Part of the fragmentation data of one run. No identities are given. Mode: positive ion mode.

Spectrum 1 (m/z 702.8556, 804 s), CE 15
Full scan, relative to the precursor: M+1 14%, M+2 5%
170.9261 57
188.9182 56
214.9150 100
214.9210 49
344.8696 59
344.8781 56
348.8675 38
474.8179 53
478.0441 35
529.3646 35

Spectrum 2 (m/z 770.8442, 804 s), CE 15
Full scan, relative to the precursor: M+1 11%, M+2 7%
186.9214 41
214.9151 100
344.8691 74
498.5602 46
555.8125 51
604.7867 39
651.2283 68
702.0904 41
714.2986 45
741.8922 79

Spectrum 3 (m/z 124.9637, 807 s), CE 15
121.0210 100

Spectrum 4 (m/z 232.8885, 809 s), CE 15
100.9915 100
150.9155 40
152.9106 40
152.9154 42
161.1008 39
168.9217 21
175.0899 21
186.9863 45
192.9368 32
224.9578 32

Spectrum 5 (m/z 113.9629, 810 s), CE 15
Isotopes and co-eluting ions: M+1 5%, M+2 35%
102.0021 21
105.9078 100
107.9422 21
109.9065 21

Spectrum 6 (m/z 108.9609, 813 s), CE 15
100.9537 100

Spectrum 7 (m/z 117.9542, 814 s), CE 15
100.9548 47
108.1139 76
109.9061 100
110.9496 47
111.8527 52

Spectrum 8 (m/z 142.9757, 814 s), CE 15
100.9548 100
113.5173 49

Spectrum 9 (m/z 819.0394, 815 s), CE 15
198.0168 43
439.8907 57
465.3180 57
507.2995 74
634.3240 100
657.1229 43
701.5372 46
763.4357 68
815.0447 82
816.1163 47

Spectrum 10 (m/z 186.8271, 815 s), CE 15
102.8908 67
112.9441 93
123.0967 83
149.9214 93
152.9075 100

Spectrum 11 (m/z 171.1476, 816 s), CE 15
112.9544 22
124.0855 17
128.0610 17
130.9560 26
131.9297 11
152.8388 100
158.0993 12

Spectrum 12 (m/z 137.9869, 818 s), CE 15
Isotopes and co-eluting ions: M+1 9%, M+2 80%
103.8485 52
105.9865 90
111.0864 90
113.0379 60
115.0533 100
128.0157 60
134.9894 60

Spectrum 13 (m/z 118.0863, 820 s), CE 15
118.0878 100

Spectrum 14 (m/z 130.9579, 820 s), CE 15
124.9634 100

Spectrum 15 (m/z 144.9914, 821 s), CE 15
103.9566 61
104.0092 100

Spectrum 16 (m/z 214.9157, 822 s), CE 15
106.9539 82
117.9289 51
140.9150 45
142.0145 54
150.9407 53
151.9333 42
154.9383 45
178.9805 100
194.9093 75
209.8746 40

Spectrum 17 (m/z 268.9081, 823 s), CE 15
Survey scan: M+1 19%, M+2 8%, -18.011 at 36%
112.8997 42
124.9894 38
132.9013 54
155.8618 40
161.8788 52
182.9337 57
187.8807 33
198.9327 38
210.8795 100
246.8321 31

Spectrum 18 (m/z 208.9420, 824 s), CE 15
110.0106 27
120.9512 43
121.9525 30
132.9031 100
138.9630 63
149.9044 40
150.9059 30
159.9651 38
167.9157 55
190.9306 26

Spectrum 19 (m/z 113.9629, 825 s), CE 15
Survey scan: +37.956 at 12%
103.4502 43
104.1026 63
104.2040 100
104.4485 40
106.5250 71
108.2148 57

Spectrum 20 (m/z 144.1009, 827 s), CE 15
119.0815 100
120.0223 85

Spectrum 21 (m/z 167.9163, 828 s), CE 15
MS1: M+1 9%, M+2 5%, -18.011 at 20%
108.9586 56
110.9617 100
113.9612 73
115.0533 77
141.0707 56

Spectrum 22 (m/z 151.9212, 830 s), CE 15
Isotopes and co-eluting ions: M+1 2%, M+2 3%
113.9637 100
129.8687 29
142.8727 15

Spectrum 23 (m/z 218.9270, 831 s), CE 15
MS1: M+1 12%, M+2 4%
117.9585 41
118.9195 100
118.9250 29
120.9519 34
128.0602 43
133.9102 25
138.9630 30
140.9773 41
173.0956 24
215.8695 28

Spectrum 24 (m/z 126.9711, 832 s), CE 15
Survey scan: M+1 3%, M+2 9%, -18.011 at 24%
118.1525 100

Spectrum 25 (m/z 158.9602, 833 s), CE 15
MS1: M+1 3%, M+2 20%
116.0589 50
117.9336 85
129.8651 82
142.0501 68
150.9899 88
152.9548 100
156.0531 70

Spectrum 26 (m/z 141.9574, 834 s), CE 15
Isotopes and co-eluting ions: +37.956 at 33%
102.0104 100
103.0586 66
104.8891 66
113.9647 61
125.0563 66

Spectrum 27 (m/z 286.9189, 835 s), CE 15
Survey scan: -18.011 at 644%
167.9129 15
172.8598 25
192.8705 21
209.8725 100
210.8701 32
211.8687 29
212.8681 18
229.8702 11
229.8833 12
246.8974 14

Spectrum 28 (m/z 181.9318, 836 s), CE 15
100.9296 61
113.9589 86
117.9277 39
129.9076 42
137.0689 100
144.8967 83

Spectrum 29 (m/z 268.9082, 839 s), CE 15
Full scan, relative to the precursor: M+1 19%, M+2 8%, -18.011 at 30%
132.9031 99
148.9203 59
149.9035 71
166.9312 51
179.9028 28
198.9273 43
210.8809 100
214.0345 29
216.9397 54
228.8876 44

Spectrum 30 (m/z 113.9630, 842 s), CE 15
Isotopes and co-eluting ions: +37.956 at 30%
105.3396 58
108.6623 56
110.2793 59
110.7712 100

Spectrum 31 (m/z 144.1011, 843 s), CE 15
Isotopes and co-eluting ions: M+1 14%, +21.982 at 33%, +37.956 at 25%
103.9577 28
144.1001 100

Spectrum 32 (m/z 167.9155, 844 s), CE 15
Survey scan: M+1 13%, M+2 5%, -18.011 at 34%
112.9511 54
112.9724 39
113.6536 100
130.9950 26

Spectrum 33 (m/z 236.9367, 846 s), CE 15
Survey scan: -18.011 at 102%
130.8737 8
132.9029 100
133.9120 59
134.9678 9
146.9494 9
149.9065 30
150.9147 41
162.1013 8
167.9147 8
168.9175 8

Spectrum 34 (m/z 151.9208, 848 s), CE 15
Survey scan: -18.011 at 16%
113.9624 100
136.0376 25

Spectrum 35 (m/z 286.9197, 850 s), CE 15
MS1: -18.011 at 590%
149.9062 5
160.0925 7
202.2152 7
209.8714 100
210.8719 15
210.8781 15
212.8659 6
227.8822 22
245.8969 12
278.2014 5

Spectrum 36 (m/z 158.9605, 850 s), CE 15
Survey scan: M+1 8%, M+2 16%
100.2036 100
113.9624 44
115.0546 31
121.0309 44

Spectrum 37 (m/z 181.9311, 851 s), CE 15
121.9536 88
132.9037 100
135.0673 44
149.9062 44

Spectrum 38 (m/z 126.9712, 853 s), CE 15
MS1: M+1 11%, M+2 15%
102.1893 84
103.6161 93
117.0162 31
120.8530 23
125.1929 100

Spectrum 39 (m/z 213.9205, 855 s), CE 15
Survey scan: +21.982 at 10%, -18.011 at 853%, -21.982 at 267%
113.0553 33
113.1018 37
132.9026 96
133.9131 41
134.9424 37
150.9124 35
166.9947 57
168.9234 57
174.8706 57
187.9210 100

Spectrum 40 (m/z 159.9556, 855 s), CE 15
103.0073 74
121.0627 100
122.0200 87

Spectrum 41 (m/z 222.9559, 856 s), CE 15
132.9027 54
132.9342 22
133.9130 56
134.9069 24
149.9057 100
150.9140 19
165.9183 26
167.9182 55
176.8902 19
190.9412 31

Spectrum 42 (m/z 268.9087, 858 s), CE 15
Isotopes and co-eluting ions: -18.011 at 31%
132.9010 70
138.1831 41
149.9055 100
151.0840 42
210.8800 77
211.9339 29
214.8026 34
216.2085 30
228.8839 39
237.9077 33

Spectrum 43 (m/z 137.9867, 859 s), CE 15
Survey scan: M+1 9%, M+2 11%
100.9581 100
109.1477 79

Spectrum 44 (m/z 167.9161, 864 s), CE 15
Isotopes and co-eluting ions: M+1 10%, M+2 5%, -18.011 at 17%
100.9844 35
112.9550 47
126.9602 67
143.1839 53
150.9167 100

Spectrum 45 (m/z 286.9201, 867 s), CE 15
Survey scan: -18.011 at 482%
111.8916 5
192.8695 11
209.8710 100
210.8729 6
211.8694 8
212.8704 10
213.8715 5
227.8792 14
227.8864 15
229.8736 8

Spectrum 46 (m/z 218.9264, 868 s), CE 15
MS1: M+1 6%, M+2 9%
104.9599 32
118.9206 36
120.9519 33
130.9089 46
131.9144 55
136.9326 100
139.9644 35
143.0727 64
184.9745 30
185.8939 43

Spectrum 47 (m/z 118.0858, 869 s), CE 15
102.0480 100
103.2051 52
108.9135 78

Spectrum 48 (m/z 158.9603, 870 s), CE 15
103.7815 79
112.9547 62
117.9336 100

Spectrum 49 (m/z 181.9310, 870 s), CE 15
100.9316 98
102.9516 43
121.9511 55
168.9301 77
178.0141 100

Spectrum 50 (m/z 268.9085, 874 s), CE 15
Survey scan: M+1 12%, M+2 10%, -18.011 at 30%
128.8939 33
132.9024 41
148.9236 35
149.9041 90
150.9148 43
167.8666 41
173.9245 59
210.8824 100
217.8798 40
228.8899 37

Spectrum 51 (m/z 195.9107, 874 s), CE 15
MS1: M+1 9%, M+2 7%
117.9313 30
120.9533 100
134.0992 82
135.9436 62
136.9297 38
138.9632 46
140.9591 64
149.9492 25
154.9413 30
181.8550 38

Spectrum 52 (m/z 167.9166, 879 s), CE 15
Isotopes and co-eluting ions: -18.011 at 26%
101.4596 54
112.9219 100
112.9519 43
119.6540 69
129.0685 49

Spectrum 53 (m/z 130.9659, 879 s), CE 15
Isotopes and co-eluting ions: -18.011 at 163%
131.0849 100

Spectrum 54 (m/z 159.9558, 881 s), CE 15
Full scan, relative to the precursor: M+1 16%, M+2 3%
99.9918 90
126.0464 77
128.8759 100
131.8604 94
146.1897 48
147.9903 74
155.8293 52

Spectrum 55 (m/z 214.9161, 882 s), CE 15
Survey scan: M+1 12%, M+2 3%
102.9264 95
106.9542 100
118.9225 74
128.8957 47
133.9036 74
192.9110 97

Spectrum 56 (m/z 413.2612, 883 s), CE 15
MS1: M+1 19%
188.8629 50
249.8374 100
267.8404 49
267.8514 47
277.3071 50
293.8263 58
310.7947 39
335.2819 39
336.2753 40
349.7905 47

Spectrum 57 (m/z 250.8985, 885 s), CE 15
132.9016 79
132.9062 75
133.9112 49
143.9711 30
149.9062 100
151.9234 65
167.9159 51
174.8788 19
190.9331 66
233.8967 29

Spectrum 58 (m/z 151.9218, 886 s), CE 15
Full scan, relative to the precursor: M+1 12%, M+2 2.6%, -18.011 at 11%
116.3385 51
120.3907 100
120.4108 87
135.9090 67

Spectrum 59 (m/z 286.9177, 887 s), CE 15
172.8617 6
192.8706 6
209.8717 100
210.8721 20
211.8685 13
227.8808 16
227.8896 13
228.8788 7
250.8973 14
283.9601 7

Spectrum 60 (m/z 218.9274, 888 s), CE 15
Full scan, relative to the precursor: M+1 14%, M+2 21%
120.9540 14
121.9619 19
122.9482 21
132.9018 33
134.9053 19
136.9292 100
138.9193 27
161.8448 30
185.9232 22
203.8666 18

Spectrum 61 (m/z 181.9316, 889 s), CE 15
100.8889 51
117.0285 71
124.8951 60
126.0531 65
128.9082 43
137.1016 66
140.9581 65
143.9535 100
146.9044 55
173.8891 76

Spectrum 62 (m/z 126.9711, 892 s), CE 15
127.0928 100

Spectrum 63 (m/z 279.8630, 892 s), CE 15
129.0654 22
152.9184 22
172.0406 15
180.9171 17
198.9289 18
201.0453 100
202.0474 27
221.9467 19
222.9435 16
248.8764 24

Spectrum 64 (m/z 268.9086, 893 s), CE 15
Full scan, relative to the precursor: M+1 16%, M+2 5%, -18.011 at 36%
107.1315 43
132.9015 100
132.9292 56
148.8903 60
148.9215 50
190.1254 59
192.8679 46
209.8761 46
210.8811 74
228.8898 50

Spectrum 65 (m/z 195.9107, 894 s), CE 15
107.9635 100
113.9655 45
116.1025 57
118.9191 69
121.9507 47
125.8900 19
138.9643 60
158.9558 33
174.1918 21
190.0124 32

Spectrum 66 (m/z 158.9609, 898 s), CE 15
100.9326 58
117.9345 100

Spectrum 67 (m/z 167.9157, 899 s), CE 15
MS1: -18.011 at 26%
122.9531 58
130.9623 100
163.6952 47

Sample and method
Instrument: Waters SYNAPT G2-S
